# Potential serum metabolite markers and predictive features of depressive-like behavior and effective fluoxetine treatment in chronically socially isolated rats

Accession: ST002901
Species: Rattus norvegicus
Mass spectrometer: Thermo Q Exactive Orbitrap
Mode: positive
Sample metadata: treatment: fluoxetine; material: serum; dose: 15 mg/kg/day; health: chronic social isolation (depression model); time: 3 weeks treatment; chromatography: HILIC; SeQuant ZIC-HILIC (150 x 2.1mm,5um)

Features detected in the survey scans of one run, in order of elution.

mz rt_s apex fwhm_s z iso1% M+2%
130.086 1284 4.1e5 307 - - -
114.066 1284 3.7e5 20 1 6 -
83.080 1284 4.6e4 33 - - -
196.126 1284 3.5e4 383 - - -
256.175 1284 2.7e4 53 - - -
225.196 1284 2.4e4 126 - - -
123.091 1284 2.2e4 36 - - -
90.104 1284 2.1e4 17 - - -
355.154 1288 1.2e5 27 1 16 -
90.977 1291 2.4e5 149 - - -
158.964 1291 9.8e4 324 - - -
294.938 1291 2.4e4 43 - - -
123.091 1291 2.4e4 30 - - -
114.091 1294 2.7e5 63 - - -
130.159 1298 7.0e5 76 - - -
61.029 1298 2.2e5 86 - - -
167.045 1298 4.2e4 489 - - -
138.055 1298 3.9e4 281 - - -
180.065 1298 3.9e4 201 - - -
165.010 1298 3.4e4 258 - - -
168.065 1298 2.6e4 360 - - -
269.210 1298 2.5e4 225 - - -
153.102 1298 2.2e4 136 - - -
132.987 1298 2.0e4 86 - - -
84.081 1301 9.8e5 178 - - -
133.086 1301 2.2e4 195 - - -
135.003 1304 1.1e5 146 - - -
114.066 1308 3.5e5 30 - - -
142.122 1308 5.8e4 528 - - -
107.967 1308 4.0e4 99 - - -
151.086 1308 2.4e4 176 - - -
100.079 1318 2.9e4 30 - - -
146.129 1324 3.5e4 17 - - -
189.171 1324 3.4e4 17 - - -
277.200 1324 2.5e4 241 - - -
121.974 1324 2.0e4 109 - - -
144.982 1328 7.5e5 56 - - -
174.135 1328 6.2e5 17 1 7 -
132.102 1328 5.7e5 53 - - -
90.055 1328 5.0e5 66 - - -
